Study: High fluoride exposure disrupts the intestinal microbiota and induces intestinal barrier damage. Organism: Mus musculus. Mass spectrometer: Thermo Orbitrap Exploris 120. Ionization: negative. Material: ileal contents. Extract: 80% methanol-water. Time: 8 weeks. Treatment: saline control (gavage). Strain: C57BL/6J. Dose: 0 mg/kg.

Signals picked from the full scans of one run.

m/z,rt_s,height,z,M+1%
526.226,408,4.5e5,-,-
888.676,408,3.0e6,1,52
399.347,408,2.8e6,-,-
99.926,408,2.1e6,-,-
426.300,408,2.1e6,1,35
165.019,408,1.8e6,1,10
194.905,408,1.7e6,-,-
700.608,408,1.7e6,1,57
473.282,408,1.6e6,-,-
616.461,408,1.6e6,1,43
589.470,408,1.5e6,-,-
574.450,408,1.5e6,1,31
485.327,408,1.4e6,1,36
145.926,408,1.4e6,-,-
271.227,408,1.4e6,-,-
628.551,408,1.3e6,1,41
230.053,408,1.3e6,-,-
450.301,408,1.3e6,1,27
477.303,408,1.2e6,1,35
463.288,408,1.2e6,-,-
471.331,408,1.1e6,1,29
698.593,408,1.1e6,1,55
297.152,408,1.1e6,-,-
187.047,408,1.1e6,-,-
732.561,408,1.0e6,-,-
144.916,408,1.0e6,-,-
560.435,408,8.5e5,-,-
402.231,408,7.0e5,-,-
335.189,408,6.9e5,-,-
847.669,408,6.6e5,-,-
738.508,408,6.6e5,-,-
427.378,408,6.4e5,-,-
602.480,408,6.3e5,-,-
144.041,408,5.5e5,-,-
511.308,408,5.2e5,-,-
436.288,408,5.1e5,-,-
687.555,408,5.0e5,-,-
672.577,408,4.7e5,-,-
577.392,408,4.7e5,-,-
467.188,408,4.7e5,-,-
710.629,408,4.7e5,-,-
397.368,408,3.6e6,1,24
602.445,408,3.3e6,1,48
279.232,408,3.2e6,1,16
726.624,408,2.5e6,1,64
554.478,408,2.4e6,1,31
327.290,408,1.9e6,1,23
462.304,408,1.7e6,1,39
717.530,408,1.6e6,1,45
483.277,408,1.5e6,1,35
414.300,408,1.4e6,-,-
497.292,408,1.2e6,1,33
728.638,408,1.2e6,1,43
217.853,408,1.1e6,-,-
337.205,408,1.1e6,-,-
446.326,408,1.0e6,-,-
283.264,408,9.0e5,-,-
642.395,408,8.6e5,-,-
439.378,408,8.5e5,1,29
327.232,408,8.1e5,-,-
187.941,408,7.7e5,-,-
232.931,408,6.7e5,-,-
557.456,408,6.5e5,-,-
566.478,408,6.4e5,-,-
214.859,408,6.1e5,-,-
588.430,408,6.1e5,-,-
563.503,408,5.7e5,-,-
417.213,408,5.4e5,-,-
325.238,408,4.9e5,-,-
605.459,408,4.8e5,-,-
339.199,409,3.4e6,1,21
411.383,409,2.9e6,1,29
458.294,409,2.2e6,1,39
865.501,409,1.9e6,1,56
474.361,409,1.8e6,1,31
557.298,409,1.6e6,1,34
146.927,409,1.6e6,-,-
646.426,409,1.4e6,1,45
479.277,409,1.4e6,1,24
416.316,409,1.3e6,1,26
453.394,409,1.1e6,1,40
466.166,409,9.5e5,-,-
630.510,409,8.9e5,1,32
479.319,409,7.7e5,-,-
293.178,409,7.6e5,-,-
684.613,409,7.5e5,-,-
846.554,409,7.3e5,-,-
442.071,409,7.1e5,-,-
539.144,409,7.1e5,-,-
112.955,409,7.0e5,-,-
715.514,409,7.0e5,-,-
630.476,409,6.9e5,1,37
415.304,409,6.9e5,-,-
470.197,409,6.9e5,1,42
609.522,409,6.4e5,-,-
400.128,409,6.4e5,-,-
311.201,409,6.2e5,-,-
714.506,409,6.2e5,-,-
764.549,409,5.6e5,-,-
876.676,409,5.2e5,-,-
406.205,409,4.5e5,-,-
588.466,409,3.1e6,-,-
654.509,409,2.8e6,1,49
398.131,409,1.9e6,-,-
513.288,409,1.1e6,1,51
118.933,409,1.0e6,-,-
834.629,409,8.8e5,1,58
891.694,409,6.9e5,-,-
400.351,409,6.9e5,-,-
525.325,409,5.9e5,-,-
740.519,409,4.9e5,-,-
528.319,409,3.4e6,-,-
118.927,409,3.4e6,-,-
736.518,409,2.0e6,1,46
846.666,409,1.6e6,-,-
476.277,409,1.3e6,1,24
440.073,409,1.1e6,-,-
655.197,409,8.4e5,-,-
487.326,409,5.1e5,-,-
622.505,409,4.6e5,-,-
616.205,410,1.6e6,1,50
128.928,410,1.5e6,-,-
860.682,410,1.0e6,1,76
84.939,410,6.2e5,-,-
716.520,410,5.7e5,-,-
608.525,410,5.6e5,-,-
396.310,410,5.0e5,-,-
487.288,410,5.0e5,-,-
113.926,410,2.1e6,-,-
890.689,410,1.3e6,-,-
130.929,410,6.9e5,-,-
656.581,410,6.0e5,-,-
259.100,410,4.6e5,-,-
133.923,410,1.7e6,-,-
117.919,410,1.2e6,-,-
488.292,410,8.0e5,-,-
116.934,410,7.0e5,-,-
431.316,410,6.0e5,-,-
192.928,410,5.2e5,-,-
383.214,410,4.9e5,-,-
552.241,410,3.2e6,-,-
553.244,410,1.9e6,1,21
530.316,410,1.6e6,-,-
575.480,411,8.6e5,1,26
716.594,411,8.5e5,-,-
470.263,411,6.3e5,-,-
590.492,411,2.1e6,-,-
724.457,411,1.8e6,1,66
644.480,411,1.7e6,1,44
592.490,411,6.3e5,-,-
365.246,411,2.1e6,1,27
427.199,411,1.4e6,1,26
726.437,411,8.0e5,1,71
476.316,411,6.8e5,-,-
426.238,411,4.6e5,-,-
475.342,411,1.8e6,1,30
425.235,411,9.5e5,-,-
690.579,411,4.5e5,1,47
655.442,412,2.0e6,1,36
469.260,412,1.4e6,-,-
100.929,412,1.2e6,-,-
479.358,412,9.1e5,1,25
469.329,412,5.8e5,-,-
646.478,412,5.2e5,-,-
529.119,412,1.3e6,1,41
591.494,412,6.7e5,-,-
665.521,412,5.9e5,1,52
618.522,412,4.8e5,-,-
341.142,412,2.1e6,1,26
100.929,412,1.5e6,-,-
448.265,412,1.2e6,1,21
354.300,413,2.1e6,1,18
454.226,413,9.5e5,1,35
132.868,413,8.6e5,-,-
313.274,413,5.1e5,-,-
599.499,413,1.1e6,-,-
100.930,413,1.0e6,-,-
390.277,413,4.5e5,-,-
549.363,413,2.6e6,1,45
621.293,413,5.7e5,-,-
94.808,413,5.0e5,-,-
458.093,413,5.0e5,-,-
418.332,414,1.7e6,1,29
518.257,414,8.8e5,1,48
197.808,414,1.8e6,-,-
373.197,414,9.8e5,-,-
720.375,414,5.2e5,1,65
100.936,414,2.4e6,-,-
396.223,414,1.3e6,1,33
100.938,414,1.1e6,-,-
94.809,414,7.8e5,-,-
416.149,414,7.6e5,-,-
591.265,414,5.3e5,-,-
418.244,414,4.9e5,-,-
423.259,414,4.7e5,-,-
195.810,415,1.4e6,-,-
199.805,415,8.8e5,-,-
429.173,415,6.6e5,-,-
409.243,415,5.7e5,-,-
689.556,415,1.0e6,-,-
539.345,416,9.6e5,1,39
153.868,416,5.4e5,-,-
367.263,416,4.7e5,-,-
234.819,417,9.5e5,-,-
672.406,418,6.5e5,-,-
200.858,419,2.4e6,-,-
100.929,419,7.1e5,-,-
201.859,419,6.2e5,-,-
505.374,419,4.5e5,-,-
423.308,419,6.2e5,1,26
409.204,420,1.0e6,1,33
100.929,420,8.8e5,-,-
391.297,420,6.5e5,1,22
453.178,420,4.5e5,1,26
455.246,420,2.9e6,1,28
424.147,420,5.7e5,-,-
403.178,420,4.5e5,1,28
117.928,420,3.1e6,-,-
466.089,420,4.8e5,1,27
480.241,421,8.3e5,1,31
502.226,421,8.5e5,1,37
380.316,421,2.5e6,1,30
549.363,421,2.2e6,1,32
402.300,422,3.3e6,1,27
244.848,422,5.7e5,-,-
621.293,422,5.7e5,1,42
100.929,423,6.3e5,-,-
616.515,423,5.0e5,-,-
407.246,424,2.9e6,1,30
453.252,424,5.6e5,-,-
379.321,425,1.4e6,-,-
98.939,425,3.5e6,-,-
368.316,426,1.8e6,1,22
482.264,426,8.2e5,-,-
100.929,427,5.2e5,-,-
284.841,428,5.1e5,-,-
481.262,428,1.8e6,-,-
449.324,428,5.7e5,-,-
377.272,429,4.7e5,1,33
528.241,430,1.5e6,1,45
405.173,431,8.8e5,1,33
117.928,431,2.2e6,-,-
300.262,432,5.9e5,1,12
100.929,432,5.1e5,-,-
312.835,432,2.9e6,1,26
299.259,432,3.2e6,-,-
551.379,432,5.3e5,1,34
100.929,433,5.2e5,-,-
117.928,433,2.4e6,-,-
429.194,434,5.0e5,-,-
117.928,435,3.7e6,-,-
494.257,436,1.9e6,1,38
495.314,436,6.0e5,-,-
425.235,436,1.3e6,1,30
248.960,436,5.6e5,-,-
409.225,436,5.1e5,-,-
623.500,437,1.8e6,1,44
430.308,437,6.7e5,-,-
484.280,437,4.8e5,-,-
533.291,437,7.2e5,1,37
689.521,437,6.2e5,-,-
100.907,437,4.4e5,-,-
443.246,437,2.3e6,1,32
187.047,437,7.6e5,-,-
572.480,437,3.1e6,1,36
100.938,437,1.6e6,-,-
479.277,437,1.3e6,1,29
588.466,437,1.1e6,-,-
360.220,437,8.8e5,1,23
507.272,437,8.7e5,-,-
661.467,437,7.6e5,-,-
187.941,437,7.2e5,-,-
726.624,437,6.2e5,1,62
916.668,437,5.9e5,1,77
728.638,437,5.6e5,1,51
497.289,437,5.4e5,1,43
100.939,437,5.3e5,-,-
328.903,437,4.8e5,-,-
678.439,438,3.8e6,1,50
118.927,438,2.4e6,-,-
635.415,438,1.8e6,1,42
594.395,438,1.4e6,1,53
483.278,438,1.3e6,-,-
602.445,438,1.3e6,1,38
476.277,438,1.2e6,1,26
557.299,438,8.9e5,1,32
453.266,438,6.7e5,1,35
474.361,438,6.2e5,1,35
700.607,438,5.4e5,1,44
130.929,438,4.8e5,-,-
607.422,438,4.6e5,1,53
84.939,438,4.5e5,-,-
374.131,438,2.7e6,1,24
100.937,438,1.2e6,-,-
100.929,438,1.2e6,-,-
165.019,438,1.1e6,-,-
737.522,438,8.9e5,-,-
467.311,438,8.0e5,-,-
385.331,438,7.5e5,1,29
215.032,438,6.7e5,-,-
469.257,438,5.8e5,-,-
716.595,438,5.7e5,1,54
416.074,438,5.3e5,-,-
521.493,438,4.8e5,-,-
99.926,438,1.6e6,-,-
128.928,438,1.2e6,-,-
637.431,438,8.8e5,-,-
442.165,438,8.6e5,1,35
230.053,438,7.5e5,-,-
599.480,438,6.4e5,-,-
583.255,438,6.3e5,1,42
764.549,438,4.9e5,-,-
418.071,438,4.8e5,-,-
255.233,438,4.7e5,-,-
232.931,438,4.7e5,-,-
194.905,438,4.6e5,-,-
100.926,438,4.5e5,-,-
453.394,439,4.7e5,1,29
100.930,439,1.3e6,-,-
144.920,440,1.3e6,-,-
100.930,440,5.6e5,-,-
216.853,441,1.7e6,-,-
257.856,441,7.1e5,-,-
260.916,442,9.1e5,-,-
292.853,442,4.6e5,-,-
410.841,443,8.1e5,1,15
408.846,443,1.1e6,-,-
551.093,443,8.0e5,1,29
440.782,443,7.2e5,-,-
334.822,443,5.8e5,-,-
442.779,443,5.6e5,-,-
558.772,443,5.4e5,-,-
130.939,443,5.2e5,-,-
556.777,443,4.7e5,-,-
701.019,443,4.7e5,1,36
148.939,443,1.5e6,-,-
330.830,443,1.1e6,-,-
90.933,443,7.8e5,-,-
296.869,443,7.8e5,-,-
642.708,443,7.3e5,1,26
196.922,443,5.9e5,-,-
150.934,443,5.6e5,-,-
480.756,443,5.2e5,-,-
298.864,443,4.8e5,-,-
610.720,443,4.8e5,-,-
102.933,444,2.7e6,-,-
638.715,444,2.2e6,1,17
636.719,444,1.4e6,1,18
494.778,444,1.3e6,1,14
104.929,444,1.2e6,-,-
332.826,444,1.2e6,-,-
368.779,444,1.1e6,1,23
516.709,444,7.3e5,1,20
626.224,444,2.7e6,1,27
366.783,444,1.6e6,-,-
337.861,444,1.1e6,-,-
514.713,444,5.6e5,1,28
728.148,444,5.0e5,1,43
322.886,444,1.8e6,-,-
362.874,444,1.3e6,1,27
470.817,444,8.8e5,-,-
324.882,444,7.3e5,-,-
351.866,444,7.2e5,1,16
472.812,444,6.3e5,-,-
189.931,444,5.7e5,-,-
130.939,444,5.5e5,-,-
339.858,444,4.6e5,-,-
174.956,445,2.2e6,-,-
218.853,445,1.7e6,-,-
174.864,445,1.4e6,-,-
486.788,445,1.3e6,1,24
323.872,445,6.6e5,-,-
480.308,445,6.5e5,1,27
91.004,445,2.4e6,-,-
384.160,445,9.0e5,1,31
796.533,445,8.1e5,1,49
176.859,445,6.2e5,-,-
220.849,445,5.9e5,-,-
129.936,445,3.1e6,-,-
434.236,445,9.9e5,1,27
438.784,446,1.3e6,1,17
484.789,446,6.1e5,-,-
174.926,446,5.5e5,-,-
432.221,446,5.0e5,1,22
364.783,446,5.0e5,1,23
349.866,446,4.8e5,-,-
386.236,446,1.6e6,-,-
410.236,446,1.6e6,1,29
121.999,446,1.5e6,-,-
149.994,446,5.8e5,-,-
585.340,446,4.5e5,1,38
208.077,446,6.8e5,-,-
512.268,446,5.4e5,-,-
625.226,447,1.1e6,-,-
221.587,447,9.3e5,-,-
165.894,447,7.0e5,-,-
260.108,447,6.5e5,-,-
317.640,447,5.3e5,-,-
624.224,448,2.9e6,-,-
514.284,448,2.3e6,1,31
